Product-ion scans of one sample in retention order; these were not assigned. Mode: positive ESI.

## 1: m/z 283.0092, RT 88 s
MZ: [152.057,195.003,203.052]
i: [317,101,999]

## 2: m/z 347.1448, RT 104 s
MZ: [136.062,144.066,303.119,347.145]
i: [699,50,144,999]

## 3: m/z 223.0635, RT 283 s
MZ: [86.097,121.065,140.181,147.982,149.023,165.055,176.152,177.055,223.063]
i: [71,104,71,66,999,148,74,392,546]

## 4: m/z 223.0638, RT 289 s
MZ: [58.066,60.989,119.049,149.023,165.055,177.054,190.777,223.063]
i: [121,72,95,999,256,506,76,711]

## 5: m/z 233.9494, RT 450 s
MZ: [51.035,54.909,90.948,113.963,120.081,125.961,131.975,175.119,215.939,233.950]
i: [46,48,65,53,999,63,81,188,73,112]

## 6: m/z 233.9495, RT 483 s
MZ: [68.953,86.097,113.964,120.081,233.949]
i: [530,548,707,934,999]

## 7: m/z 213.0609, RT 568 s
MZ: [55.935,86.993,105.004,123.014,183.981,213.061]
i: [96,141,999,324,58,114]

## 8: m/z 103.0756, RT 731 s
MZ: [64.820,93.186,97.627,97.633]
i: [999,47,101,109]

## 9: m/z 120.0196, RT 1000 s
MZ: [55.935,68.983,84.960,86.993,87.994,88.953,91.024,91.055,92.058,105.004,105.054,106.004,106.963,107.001,111.024,120.020]
i: [67,95,131,239,66,276,79,666,80,999,42,330,56,129,58,57]

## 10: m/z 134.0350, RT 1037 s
MZ: [68.983,84.960,86.993,87.994,91.024,102.970,105.004,106.004,107.001,109.035,119.019,120.020,120.981,121.017,123.014,124.015]
i: [85,476,230,50,66,123,999,195,94,43,554,139,75,57,361,67]

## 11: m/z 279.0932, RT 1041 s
MZ: [57.070,149.023,219.057,247.130,248.134,279.093]
i: [42,494,43,756,55,999]

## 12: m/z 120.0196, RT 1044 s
MZ: [55.935,68.983,75.945,78.951,84.960,86.993,88.953,91.055,92.058,105.004,106.004,106.964,107.001,111.023]
i: [77,78,55,48,173,257,320,610,123,999,336,127,203,68]

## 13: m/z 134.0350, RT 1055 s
MZ: [68.983,84.960,86.993,91.024,102.971,105.004,106.004,107.001,109.035,119.019,120.020,120.981,121.016,123.014,124.015]
i: [97,470,245,69,116,999,194,98,42,542,142,72,59,382,71]

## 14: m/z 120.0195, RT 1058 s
MZ: [55.935,60.958,68.983,84.960,86.993,87.993,88.953,91.024,91.055,92.058,97.008,105.003,106.004,106.963,107.001,111.023,120.020]
i: [45,55,57,133,249,84,184,49,564,45,50,999,320,78,149,46,80]

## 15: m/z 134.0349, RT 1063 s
MZ: [68.983,84.960,86.993,91.024,102.970,105.004,106.004,107.001,109.035,119.019,120.020,120.981,121.017,123.014,124.015]
i: [77,446,238,56,124,999,221,88,53,528,123,65,60,331,81]

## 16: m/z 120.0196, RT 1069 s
MZ: [60.958,68.983,84.960,86.964,86.993,87.994,88.953,91.055,92.058,102.971,105.004,106.004,106.963,107.001,120.020]
i: [49,73,145,53,216,62,295,529,86,56,999,254,87,148,50]

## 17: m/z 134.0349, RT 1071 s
MZ: [68.983,84.960,86.993,87.994,91.024,102.970,105.004,106.004,107.001,109.035,119.019,120.020,120.981,121.016,123.014,124.015,125.012]
i: [95,492,245,45,66,134,999,210,91,42,590,135,60,54,383,73,45]

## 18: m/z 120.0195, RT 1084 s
MZ: [68.983,84.960,86.993,87.994,88.953,91.024,91.055,92.058,94.860,102.971,105.004,106.004,106.963,107.001,120.020]
i: [75,131,230,71,232,49,559,70,45,56,999,346,62,181,69]

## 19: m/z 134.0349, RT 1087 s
MZ: [68.983,84.960,86.993,87.994,91.024,102.970,105.003,106.004,107.001,119.019,120.020,120.981,121.017,123.014,124.015]
i: [83,481,246,51,57,152,999,198,87,561,127,75,62,352,83]

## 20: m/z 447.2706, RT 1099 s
MZ: [149.023,235.130,236.134,253.142]
i: [114,999,64,78]

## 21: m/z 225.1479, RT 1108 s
MZ: [105.034,165.070,197.096,198.099]
i: [142,282,999,118]

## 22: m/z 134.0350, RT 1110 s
MZ: [68.983,84.960,86.993,87.994,91.024,102.971,105.004,106.004,107.001,119.019,120.020,120.981,121.017,123.014,124.015]
i: [88,395,248,48,60,100,999,205,101,525,137,46,64,390,72]

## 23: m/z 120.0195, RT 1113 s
MZ: [60.958,62.074,68.983,84.960,86.993,87.956,88.953,91.055,92.058,93.070,105.003,106.004,106.963,107.001,111.023,120.020]
i: [48,41,105,128,263,67,359,419,82,47,999,353,89,188,55,71]

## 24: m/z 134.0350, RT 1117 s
MZ: [68.983,84.960,86.993,91.024,102.971,105.004,106.004,107.001,119.019,120.020,120.981,121.016,123.014,124.015]
i: [81,429,225,67,131,999,202,99,553,124,72,74,385,77]

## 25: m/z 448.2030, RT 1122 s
MZ: [147.080,148.084,283.052,359.156,403.145,404.149]
i: [999,48,140,90,476,71]

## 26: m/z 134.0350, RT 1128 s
MZ: [68.983,84.960,86.993,87.994,91.024,102.970,105.003,106.004,107.001,119.019,120.020,120.981,121.016,123.014,124.015]
i: [90,355,232,55,57,116,999,209,87,532,133,59,56,360,74]

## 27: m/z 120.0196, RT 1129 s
MZ: [68.983,71.933,84.960,86.956,86.964,86.993,87.994,88.953,91.024,91.055,92.058,105.003,106.004,106.963,107.001,111.024]
i: [109,43,173,64,57,274,67,347,65,481,71,999,346,86,155,61]

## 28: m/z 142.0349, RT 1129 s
MZ: [56.943,66.987,72.938,82.014,84.960,86.993,90.948,99.004,100.025,105.004,108.959,110.009,113.019,113.964,118.035,119.019,123.014,127.035,128.019,131.974]
i: [154,48,350,50,171,130,230,45,500,504,66,44,273,663,284,101,145,142,999,498]

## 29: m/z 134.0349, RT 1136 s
MZ: [68.983,84.960,86.993,91.024,102.970,105.003,106.004,107.001,119.019,120.020,120.981,121.016,123.014,124.015]
i: [83,420,242,65,122,999,191,90,557,128,64,56,372,78]

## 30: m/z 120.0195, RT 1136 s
MZ: [60.958,68.982,84.960,86.956,86.993,87.956,87.994,88.953,91.055,92.058,102.971,105.003,106.004,106.964,107.001,111.023,120.020]
i: [45,77,160,61,300,46,48,306,390,64,62,999,280,92,114,48,74]

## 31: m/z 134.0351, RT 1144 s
MZ: [68.983,84.960,86.993,87.994,91.024,102.971,105.004,106.004,107.001,119.019,120.020,120.981,121.016,123.014,124.015]
i: [90,374,248,48,61,110,999,212,88,520,115,61,51,380,72]

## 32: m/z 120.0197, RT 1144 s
MZ: [60.958,68.983,84.960,86.993,87.994,88.953,91.025,91.055,92.058,105.004,106.004,106.964,107.001,111.023,120.020]
i: [46,83,127,186,59,294,49,431,66,999,344,99,132,71,78]

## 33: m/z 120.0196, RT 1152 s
MZ: [55.935,68.983,84.960,86.993,87.994,88.953,91.024,91.055,92.058,102.970,105.003,106.004,106.964,107.001,111.024,120.020]
i: [46,85,175,207,50,304,52,441,65,56,999,291,40,132,62,87]

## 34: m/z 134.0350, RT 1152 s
MZ: [68.983,84.960,86.993,87.994,91.024,102.970,105.003,106.004,107.001,119.019,120.020,120.981,121.016,123.014,124.015]
i: [79,369,224,44,58,114,999,193,86,532,136,60,50,333,73]

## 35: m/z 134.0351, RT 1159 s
MZ: [68.983,84.960,86.993,87.994,91.024,102.971,105.004,106.004,107.001,119.019,120.020,120.981,121.016,123.014,124.015]
i: [91,421,251,45,62,104,999,193,86,532,144,57,60,384,78]

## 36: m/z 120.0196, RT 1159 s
MZ: [68.983,84.960,86.964,86.993,87.956,87.994,88.953,91.024,91.054,92.057,105.004,106.004,106.963,107.001,120.020]
i: [86,163,45,214,42,60,307,58,401,57,999,349,61,165,89]

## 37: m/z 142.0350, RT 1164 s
MZ: [55.055,56.943,67.099,68.983,72.938,83.086,84.960,86.993,90.948,95.086,99.004,100.025,105.003,108.959,110.008,113.019,113.964,118.035,119.019,123.014,127.034,128.019,129.020,131.974,137.029]
i: [43,130,40,43,346,44,191,115,169,43,48,550,451,57,77,248,633,303,111,188,107,999,53,466,56]

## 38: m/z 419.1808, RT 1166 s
MZ: [71.086,171.151,340.903,373.167,391.179,392.179,419.181]
i: [81,55,55,474,337,70,999]

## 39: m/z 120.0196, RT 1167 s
MZ: [60.958,68.983,84.960,86.956,86.993,87.994,88.953,91.024,91.054,92.058,105.003,106.004,106.963,107.001,111.023,120.020]
i: [59,85,201,49,251,77,366,49,436,60,999,301,87,156,46,103]

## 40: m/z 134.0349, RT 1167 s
MZ: [68.983,84.960,86.993,87.994,91.024,102.970,105.003,106.004,107.001,119.019,120.020,120.981,121.016,123.014,124.015,125.011]
i: [79,380,246,49,64,107,999,202,98,573,140,56,62,387,80,40]

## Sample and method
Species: Pavona decussata
Instrument: ThermoTM Q-ExactiveTM mass spectrometer
Preparation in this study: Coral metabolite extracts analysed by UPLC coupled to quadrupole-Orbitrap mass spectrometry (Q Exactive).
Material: coral
Project: Metabolomics of thermal stress-induced coral blenching
